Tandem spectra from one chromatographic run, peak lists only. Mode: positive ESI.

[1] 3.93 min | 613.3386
613.3403 100

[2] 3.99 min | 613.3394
303.0486 5
613.3388 100

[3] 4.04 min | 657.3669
657.3659 100

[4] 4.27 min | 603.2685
227.0583 39
228.0615 7
245.0679 54
246.0715 9
263.0785 36
264.0824 4
415.1635 100
416.1636 17
417.1679 4
433.1638 5

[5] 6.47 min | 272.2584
104.0703 16
272.2580 100

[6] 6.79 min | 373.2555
254.2464 100
255.2509 17
256.2548 3
298.2772 4
373.2553 29

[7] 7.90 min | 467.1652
366.1528 6
383.1546 7
385.2916 100
386.2946 22
401.1595 6
419.1746 15
437.1783 8
465.2398 4

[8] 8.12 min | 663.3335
372.1640 3
543.3807 5
661.3950 18
663.3354 100

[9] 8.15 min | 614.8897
133.0854 46
144.0748 62
149.0929 47
247.2018 100
291.2281 57
407.2107 36
613.2953 58

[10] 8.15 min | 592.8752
121.0650 34
133.0869 44
144.0766 82
166.0889 78
247.2021 100
291.2305 76
363.1788 67
407.2016 76
451.2312 43
463.2484 38
517.3596 43
552.2955 51

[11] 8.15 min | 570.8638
121.0626 39
133.0838 69
144.0733 43
163.1154 35
177.1091 47
247.2037 100
291.2300 42
407.1985 47
451.2326 54
569.3170 49

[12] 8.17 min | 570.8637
121.0650 37
133.0847 100
144.0754 73
166.0894 27
177.1114 84
209.1121 36
221.1397 40
247.2051 58
291.2266 45
363.1721 33
407.2054 47
451.2249 74
452.2338 45
495.2489 41
539.2799 27
569.2949 25

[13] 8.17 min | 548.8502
121.0621 33
133.0833 100
144.0741 97
147.0798 35
166.0892 30
177.1128 58
221.1404 35
247.2043 59
291.2308 50
407.2051 87
451.2320 94
495.2557 74
525.2863 31

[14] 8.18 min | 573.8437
166.0937 5
247.2055 10
407.2019 6
451.2299 7
551.2991 5
569.3135 6
573.8424 100

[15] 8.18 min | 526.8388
121.0631 45
133.0860 66
144.0740 54
163.1114 36
177.1143 76
225.1289 57
247.2053 61
291.2260 53
363.1767 60
407.2084 69
451.2313 100
486.2640 58
495.2605 64

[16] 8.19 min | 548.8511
121.0649 42
133.0859 42
144.0751 58
147.0822 42
165.0910 28
177.1110 84
247.2034 100
248.2060 26
291.2324 61
331.1696 31
363.1772 27
407.2046 39
419.2278 25
451.2299 22
452.2225 30
495.2552 71
526.3043 28

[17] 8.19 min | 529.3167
121.0644 6
133.0870 4
144.0738 6
177.1147 4
247.2067 3
363.1790 3
407.2007 4
435.2227 3
451.2332 3
452.2342 3
466.2506 3
495.2532 3
525.2842 6
526.3045 4
526.8086 4
527.3052 4
529.3149 100

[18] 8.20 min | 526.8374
91.0555 29
121.0638 27
133.0851 51
144.0766 21
147.0757 21
163.1097 30
166.0868 26
177.1098 68
199.0958 28
247.2047 61
248.2075 21
287.1470 20
291.2265 21
407.2027 100
451.2339 56
486.7648 22
495.2612 21
525.2885 29

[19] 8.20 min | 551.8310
121.0618 8
133.0846 10
144.0754 8
247.2064 11
391.1951 7
407.2002 9
548.3216 8
549.3335 10
549.3865 9
551.8309 100

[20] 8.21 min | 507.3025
105.0642 5
121.0625 4
133.0850 8
144.0770 5
165.0891 4
204.0460 5
247.2031 15
291.2323 5
383.1147 7
403.1184 5
407.2004 10
437.1471 5
451.2329 11
495.2582 8
504.2849 10
504.8012 11
505.3097 6
507.3018 100

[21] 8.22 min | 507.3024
121.0631 6
133.0866 7
135.0777 5
144.0741 4
177.1132 5
247.2036 8
271.1466 4
287.1468 5
331.1699 3
363.1815 4
407.2012 4
451.2342 6
495.2579 4
504.2937 6
504.7990 9
505.3039 4
505.7890 5
507.3006 100

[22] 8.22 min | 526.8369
121.0626 27
133.0861 100
144.0749 49
147.0807 41
166.0872 40
199.0921 27
218.1203 35
243.1180 29
247.2036 42
291.2305 38
363.1763 29
407.2072 44
408.2032 29
451.2345 42
495.2538 33
504.2949 30
525.2964 59

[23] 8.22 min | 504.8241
121.0642 70
133.0841 60
144.0739 66
163.1123 43
165.0911 41
177.1111 100
217.0536 57
247.2029 49
287.1435 42
291.2341 76
363.1792 91
408.2111 40
437.1367 57
451.2326 75
495.2511 87
496.2672 76

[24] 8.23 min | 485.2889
133.0836 6
144.0752 5
147.0784 4
365.1436 6
401.1641 6
407.2034 15
419.1769 4
419.2245 6
438.2508 5
451.2238 6
482.2776 12
482.7814 14
485.2889 100

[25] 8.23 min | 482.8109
121.0645 50
133.0830 59
135.0770 57
147.0774 72
152.0641 39
174.0691 64
177.1108 63
199.0948 39
221.1419 36
247.2018 100
363.1710 67
407.2021 94
419.2140 73
451.2276 49
481.2607 36

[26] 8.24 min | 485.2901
121.0643 3
133.0861 6
144.0745 4
247.2112 4
331.1666 4
363.1784 4
365.1485 4
383.1548 5
407.2060 7
451.2295 4
452.2344 4
482.2784 6
482.7877 8
485.2910 100

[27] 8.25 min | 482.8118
121.0618 42
133.0830 74
144.0748 52
147.0819 55
177.1113 59
199.0928 54
247.2025 100
291.2235 42
407.2059 53
408.2079 55
419.2203 37
422.2273 52
451.2257 63

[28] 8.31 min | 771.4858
771.4869 100

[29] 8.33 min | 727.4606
727.4609 100

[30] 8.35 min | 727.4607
727.4619 100

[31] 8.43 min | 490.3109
133.0858 10
144.0758 9
166.0856 5
177.1101 4
289.1568 6
333.1851 15
377.2132 5
487.3035 4
487.7992 4
488.3040 4
490.3108 100

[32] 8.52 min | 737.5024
737.5029 100

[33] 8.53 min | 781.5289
781.5251 100

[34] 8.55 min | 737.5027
177.1098 2
737.5004 100

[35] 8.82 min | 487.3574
427.2125 8
487.3589 100

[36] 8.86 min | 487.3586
427.2077 5
487.3593 100

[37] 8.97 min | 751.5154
751.5166 100

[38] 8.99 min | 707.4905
707.4916 100

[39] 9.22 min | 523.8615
133.0857 100
144.0756 52
166.0900 38
177.1102 56
289.1623 43
333.1839 40
377.2147 29
419.2184 37

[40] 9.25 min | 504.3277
133.0854 7
144.0768 14
166.0849 6
177.1115 8
333.1885 13
377.2179 8
421.2422 6
501.3751 5
504.3254 100

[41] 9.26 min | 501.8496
133.0849 100
144.0764 87
177.1145 92
377.2149 43
421.2393 34
481.2543 38
482.2702 39

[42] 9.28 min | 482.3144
133.0896 6
144.0756 11
166.0898 5
221.1369 6
377.2078 6
419.2218 7
479.3017 8
479.8114 5
482.3131 100

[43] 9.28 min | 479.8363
133.0850 90
144.0759 78
166.0876 79
177.1091 73
188.1007 43
333.1894 64
377.2173 100
427.2974 82

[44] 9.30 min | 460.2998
133.0857 12
144.0776 8
177.1096 9
421.2356 12
457.2875 9
460.2987 100

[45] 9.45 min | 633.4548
633.4526 100

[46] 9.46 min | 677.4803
677.4807 100

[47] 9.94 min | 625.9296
133.0854 73
144.0768 54
166.0892 100
177.1117 87
188.1005 81
221.1366 74
377.2142 68
422.2388 57

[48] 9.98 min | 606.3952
144.0747 6
166.0875 3
377.2083 5
603.4446 100
604.4455 87
606.3924 77

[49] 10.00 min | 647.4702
133.0848 4
647.4706 100

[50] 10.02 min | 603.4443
603.4445 100

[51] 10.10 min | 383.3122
338.3767 11
350.3816 6
368.3883 21
383.3134 100

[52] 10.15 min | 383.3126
338.3754 4
368.3889 11
383.3116 100

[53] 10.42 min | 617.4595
617.4595 100

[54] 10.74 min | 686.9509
144.0712 8
166.0889 10
177.1132 14
686.9486 100

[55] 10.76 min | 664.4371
133.0854 10
134.0877 5
144.0766 8
166.0873 5
177.1130 5
188.1005 5
221.1337 5
243.1221 6
333.1862 10
377.2084 5
664.4332 100

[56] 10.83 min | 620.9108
144.0768 9
166.0887 10
177.1093 12
188.1017 5
210.1109 5
254.1381 5
334.1927 5
620.9076 100

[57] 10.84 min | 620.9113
133.0859 10
144.0745 7
166.0905 8
177.1102 13
188.1059 8
221.1405 6
377.2130 6
620.9086 100

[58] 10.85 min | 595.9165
133.0848 100
144.0758 38
166.0932 39
177.1087 78
188.1021 44
221.1309 43
333.1798 30
421.2364 36

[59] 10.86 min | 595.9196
133.0850 47
144.0748 100
166.0889 24
177.1117 39
221.1367 13
377.2201 24
419.2264 12
421.2357 11
465.2720 13
569.3160 12

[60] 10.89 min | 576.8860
133.0868 18
144.0742 8
166.0905 8
576.8842 100

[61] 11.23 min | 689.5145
689.5162 100

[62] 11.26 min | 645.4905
645.4915 100

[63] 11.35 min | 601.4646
599.4489 2
601.4653 100

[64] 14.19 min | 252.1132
91.0527 7
119.0744 16
120.0777 10
132.0776 12
133.0851 13
134.0943 24
144.0781 14
146.0956 21
148.1089 7
158.0941 11
159.1021 8
160.1106 16
162.0884 9
176.1417 100
177.1463 12
184.0513 7
212.0813 8
252.1134 64

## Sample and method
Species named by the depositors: Homo sapiens
Mass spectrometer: maXis
Preparation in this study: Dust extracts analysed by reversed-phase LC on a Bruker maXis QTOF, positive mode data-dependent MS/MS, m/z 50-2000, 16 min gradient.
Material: child mattress dust
Health: no asthma
Dataset: Mattress Dust
